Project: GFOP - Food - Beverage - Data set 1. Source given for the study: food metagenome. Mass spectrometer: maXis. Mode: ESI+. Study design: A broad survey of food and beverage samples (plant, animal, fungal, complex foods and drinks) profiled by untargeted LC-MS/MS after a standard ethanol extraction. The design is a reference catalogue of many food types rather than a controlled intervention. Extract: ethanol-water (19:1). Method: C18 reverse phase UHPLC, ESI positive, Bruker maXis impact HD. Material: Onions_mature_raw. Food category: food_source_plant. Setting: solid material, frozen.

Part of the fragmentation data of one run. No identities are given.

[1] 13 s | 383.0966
131.019=0.379|143.019=0.872|149.061=0.280|152.024=0.601|158.025=0.188|161.028=0.638|173.030=1.000|174.030=0.312|182.034=0.280|203.045=0.807|204.042=0.257|229.005=0.366|230.004=0.179|247.013=0.315

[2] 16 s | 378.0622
110.022=0.365|149.011=0.094|171.061=0.089|174.043=0.164|182.029=0.114|192.055=0.234|200.037=1.000|203.053=0.103|215.051=0.171|218.035=0.150|236.044=0.128|260.044=0.278|272.046=0.093|288.050=0.156

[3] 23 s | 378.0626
88.040=0.096|110.021=0.395|121.064=0.110|155.028=0.147|174.042=0.145|182.033=0.096|191.040=0.192|192.056=0.122|200.038=1.000|201.042=0.085|203.053=0.104|260.044=0.193|288.044=0.110|378.057=0.114

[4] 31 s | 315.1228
89.004=0.041|105.034=0.416|120.080=0.145|121.065=0.077|147.048=0.041|149.059=1.000|150.063=0.074|151.074=0.102|154.051=0.073|166.087=0.060|179.085=0.071|222.076=0.323|223.076=0.328|224.080=0.056

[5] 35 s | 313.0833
105.033=0.357|110.022=0.047|120.078=0.046|124.076=0.060|149.059=1.000|150.064=0.103|154.054=0.040|178.085=0.046|179.080=0.042|180.099=0.041|184.041=0.059|206.066=0.069|222.076=0.675|223.071=0.207

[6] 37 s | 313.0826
105.033=0.406|110.020=0.035|114.055=0.032|135.057=0.036|146.096=0.032|149.060=1.000|150.063=0.083|178.084=0.084|179.081=0.041|205.096=0.038|209.042=0.046|222.076=0.425|223.070=0.219|238.074=0.040

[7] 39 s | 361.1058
105.034=0.125|114.054=0.104|143.044=0.093|155.082=0.465|158.045=0.088|163.075=0.129|166.050=0.222|183.077=0.224|201.087=0.148|211.070=0.389|225.087=0.197|229.081=0.430|253.082=0.136|271.093=1.000

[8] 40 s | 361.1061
105.034=0.144|143.046=0.097|155.081=0.470|158.043=0.085|163.076=0.171|166.050=0.173|183.077=0.306|201.087=0.146|211.071=0.259|225.089=0.112|229.083=0.352|253.079=0.134|271.092=1.000|272.096=0.109

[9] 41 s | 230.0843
99.026=0.043|100.023=0.341|101.028=0.193|102.039=0.136|110.061=0.074|125.041=0.051|131.976=0.047|138.053=0.078|149.058=0.042|170.062=0.049|171.048=0.062|184.081=0.120|212.072=0.045|230.084=1.000

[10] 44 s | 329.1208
105.034=0.276|149.059=1.000|150.065=0.051|152.070=0.030|327.107=0.052|329.121=0.172

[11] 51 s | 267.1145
107.070=0.056|120.078=0.044|121.063=0.062|124.073=0.043|140.053=1.000|141.055=0.043|148.076=0.097|176.071=0.089|178.087=0.241|180.085=0.245|192.065=0.151|220.097=0.049|224.037=0.057

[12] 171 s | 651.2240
145.050=0.129|337.105=1.000|338.109=0.204

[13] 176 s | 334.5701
105.034=0.222|145.028=0.058|149.060=1.000|150.063=0.148|177.056=0.058|287.049=0.036

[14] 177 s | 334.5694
105.033=0.230|145.025=0.035|149.059=1.000|150.064=0.100

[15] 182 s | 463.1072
111.995=0.179|113.001=0.081|124.046=0.056|153.034=0.612|154.039=0.146|155.032=0.059|213.053=0.093|243.048=1.000|244.048=0.153|245.049=0.135|245.082=0.107|299.144=0.047|342.129=0.046

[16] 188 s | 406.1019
119.049=0.077|147.044=0.122|175.039=0.329|185.047=0.034|192.038=0.041|207.065=1.000|208.070=0.142|219.016=0.036|225.075=0.195|237.030=0.056|247.059=0.046

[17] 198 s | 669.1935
130.049=0.611|150.041=0.698|151.044=0.062|177.032=0.367|236.041=0.322|253.066=0.814|254.070=0.097|255.063=0.069|307.079=0.299|319.082=0.080|382.110=1.000|383.112=0.159|384.106=0.074|622.029=0.377

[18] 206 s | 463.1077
111.995=0.061|113.003=0.063|153.034=0.743|154.040=0.135|154.086=0.033|155.035=0.036|214.019=0.040|243.006=0.042|243.049=1.000|244.051=0.151|245.043=0.061|261.056=0.044|304.030=0.037

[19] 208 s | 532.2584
113.041=0.041|115.038=0.050|133.102=0.041|145.048=0.050|216.177=0.067|220.133=0.063|262.181=0.276|280.191=1.000|281.194=0.214|287.053=0.043|440.226=0.077|442.244=0.821|443.245=0.237|444.251=0.046

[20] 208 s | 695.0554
237.037=0.148|255.050=0.039|269.010=0.074|270.016=0.151|271.023=0.075|286.010=0.184|287.019=0.063|358.931=0.031|359.023=1.000|360.025=0.153|361.024=0.085

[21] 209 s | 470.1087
101.042=0.090|107.994=0.681|112.035=0.118|113.042=0.810|130.049=1.000|131.051=0.240|145.013=0.364|162.023=0.102|174.004=0.124|177.032=0.079|201.999=0.147|211.021=0.871|265.030=0.309|340.064=0.160

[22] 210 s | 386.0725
139.045=0.162|150.056=0.056|164.069=0.091|172.026=0.415|194.045=0.349|195.051=0.055|208.060=0.632|209.061=0.068|212.037=0.132|240.032=0.061|266.048=1.000|267.046=0.055|280.063=0.185|298.074=0.354

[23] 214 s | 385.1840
136.081=0.032|141.127=0.033|172.020=0.103|223.130=0.049|266.048=0.068|385.183=1.000

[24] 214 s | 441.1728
113.041=0.243|131.051=0.329|177.033=0.063|181.084=1.000|182.089=0.047|185.043=0.065|277.104=0.102|279.120=0.808|280.125=0.096|327.076=0.090|343.138=0.237|344.143=0.052|397.176=0.048|441.170=0.202

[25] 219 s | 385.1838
113.042=0.035|139.045=0.492|140.050=0.030|171.016=0.188|172.025=1.000|173.026=0.067|174.022=0.053|191.093=0.032|385.183=0.897

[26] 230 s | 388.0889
138.055=0.050|145.031=0.156|150.055=0.052|164.069=0.082|168.050=0.048|194.047=0.346|195.049=0.040|208.060=0.652|210.041=0.045|212.035=0.087|266.048=1.000|267.051=0.156|280.067=0.090|298.075=0.218

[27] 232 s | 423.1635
139.056=0.046|184.058=0.039|196.096=0.040|237.056=0.042|256.060=0.042|261.109=1.000|262.113=0.110|263.123=0.103|423.163=0.437

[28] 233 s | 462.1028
111.994=0.040|113.002=0.049|153.035=0.568|154.040=0.052|171.044=0.034|243.048=1.000|244.051=0.127|245.043=0.061|255.082=0.032|256.094=0.074|282.109=0.087|296.129=0.037

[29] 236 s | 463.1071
127.037=0.116|139.113=0.063|153.034=0.616|171.042=0.113|185.098=0.069|243.048=1.000|244.051=0.177|245.042=0.099|255.084=0.135|256.095=0.166|280.145=0.119|282.109=0.321|283.110=0.089|296.122=0.109

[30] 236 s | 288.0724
112.021=0.040|112.037=0.041|120.081=0.038|126.035=0.039|137.031=0.103|152.053=0.774|153.057=0.068|154.067=0.126|165.078=0.090|170.063=0.130|180.049=0.308|183.032=0.107|198.059=1.000|199.060=0.112
